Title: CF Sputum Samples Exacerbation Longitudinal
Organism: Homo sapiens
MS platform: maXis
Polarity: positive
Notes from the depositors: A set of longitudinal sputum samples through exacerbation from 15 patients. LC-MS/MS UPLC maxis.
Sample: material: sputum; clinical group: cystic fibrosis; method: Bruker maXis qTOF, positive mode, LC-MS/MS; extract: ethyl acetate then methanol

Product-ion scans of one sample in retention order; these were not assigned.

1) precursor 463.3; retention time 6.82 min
111.0[14]
186.1[23]
199.1[23]
203.1[25]
233.1[23]
234.9[21]
236.1[23]
252.9[16]
256.9[16]
292.3[19]
301.1[22]
302.9[17]
315.2[19]
320.1[20]
329.5[17]
332.6[17]
332.9[14]
335.9[14]
347.9[17]
362.5[18]
377.2[14]
381.3[16]
385.2[19]
400.3[19]
401.3[16]
409.2[17]
413.0[16]
463.3[100]

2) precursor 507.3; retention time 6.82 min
105.1[17]
113.1[13]
165.1[13]
183.1[13]
237.7[17]
243.1[14]
250.9[16]
263.0[16]
263.1[14]
265.5[17]
273.4[17]
301.2[13]
310.9[14]
335.9[17]
348.5[18]
370.9[26]
372.9[15]
380.8[14]
382.8[18]
392.9[16]
395.5[20]
418.2[17]
418.9[15]
433.2[12]
434.2[13]
446.9[20]
504.4[14]
507.3[100]

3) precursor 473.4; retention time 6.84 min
127.0[7]
161.0[8]
180.0[12]
193.1[9]
200.1[6]
200.9[6]
214.0[9]
216.1[6]
231.0[7]
257.0[9]
267.9[8]
290.1[9]
309.6[7]
315.2[11]
325.2[6]
333.9[7]
337.2[6]
374.2[6]
376.0[6]
377.3[6]
380.8[8]
384.0[7]
410.8[7]
415.3[8]
427.2[9]
429.8[7]
432.8[6]
473.3[100]

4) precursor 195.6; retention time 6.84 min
61.0[49]
96.9[37]
105.6[10]
114.0[47]
119.2[21]
123.1[52]
129.1[57]
135.0[51]
139.0[95]
141.0[30]
145.1[64]
147.1[51]
149.9[48]
150.1[52]
151.7[11]
153.0[100]
156.2[53]
157.0[80]
165.1[53]
166.7[12]
171.0[49]
173.1[43]
175.0[97]
185.0[47]
193.0[89]
193.1[57]

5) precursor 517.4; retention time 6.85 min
95.1[26]
162.0[17]
191.1[20]
241.0[20]
251.1[17]
316.2[16]
328.4[22]
341.2[23]
375.9[20]
378.8[18]
382.3[16]
388.9[20]
401.6[22]
402.8[24]
404.9[22]
411.9[20]
417.0[17]
425.2[28]
426.8[17]
435.9[19]
443.8[28]
449.2[17]
456.2[18]
457.1[18]
468.8[19]
472.1[19]
479.1[29]
517.4[100]

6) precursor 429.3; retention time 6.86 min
108.0[12]
160.9[10]
174.1[11]
181.0[11]
184.1[13]
230.3[10]
253.1[11]
263.6[11]
265.2[17]
266.9[10]
268.9[14]
276.9[16]
298.2[11]
301.9[15]
312.9[11]
316.9[10]
318.9[12]
325.3[12]
327.9[12]
333.1[14]
339.2[11]
342.9[14]
343.9[10]
352.0[13]
352.9[10]
370.9[31]
394.9[11]
429.3[100]

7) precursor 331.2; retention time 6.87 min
91.1[45]
131.5[65]
132.0[46]
138.5[100]
144.9[57]
184.1[41]
191.0[61]
193.0[51]
200.9[47]
205.5[40]
207.1[53]
212.9[43]
214.4[53]
226.0[49]
241.3[47]
243.9[39]
256.0[47]
256.0[44]
263.9[44]
275.4[64]
276.4[49]
281.6[47]
286.9[53]
288.4[47]
291.0[41]
299.9[56]
307.2[39]
319.4[61]

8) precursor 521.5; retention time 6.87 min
104.1[89]
105.1[23]
125.0[21]
184.1[100]
231.1[25]
258.1[26]
290.0[24]
293.2[36]
341.3[23]
348.5[22]
352.6[23]
370.8[24]
383.6[27]
385.2[22]
386.5[21]
395.4[22]
395.5[24]
424.5[27]
425.0[22]
435.8[23]
448.3[30]
451.5[57]
452.0[22]
453.2[22]
468.9[23]
498.5[32]
506.4[48]
521.3[33]

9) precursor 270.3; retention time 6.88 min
57.5[6]
94.1[6]
98.0[51]
99.0[100]
107.1[42]
114.9[55]
144.9[19]
144.9[56]
152.9[43]
163.9[49]
164.9[39]
171.9[55]
174.3[12]
178.9[45]
193.5[67]
214.1[42]
230.9[56]
243.4[62]
243.9[21]
247.0[37]
251.9[54]
252.9[56]
270.3[37]

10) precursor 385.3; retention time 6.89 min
125.0[30]
162.9[27]
173.1[24]
181.0[29]
188.9[23]
192.1[24]
210.0[40]
214.9[34]
219.9[23]
220.0[29]
247.5[24]
250.3[24]
260.9[35]
261.9[32]
262.9[26]
264.9[27]
267.2[27]
278.9[26]
280.9[24]
294.9[39]
297.9[34]
299.5[24]
316.8[31]
318.9[42]
325.3[33]
355.5[35]
363.1[26]
385.3[100]

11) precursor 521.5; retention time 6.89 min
104.1[58]
184.1[83]
249.2[64]
251.2[61]
259.1[59]
291.2[58]
293.2[59]
386.5[67]
390.8[58]
396.9[56]
405.8[70]
410.9[59]
428.5[67]
436.2[75]
443.0[58]
451.5[71]
456.9[53]
459.9[53]
462.8[95]
480.1[54]
480.5[61]
498.5[70]
499.0[53]
506.4[87]
507.5[63]
510.8[55]
519.4[88]
519.8[100]

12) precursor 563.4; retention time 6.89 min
99.0[3]
293.2[100]
294.2[13]
452.5[3]
513.8[2]
561.4[24]
563.4[3]
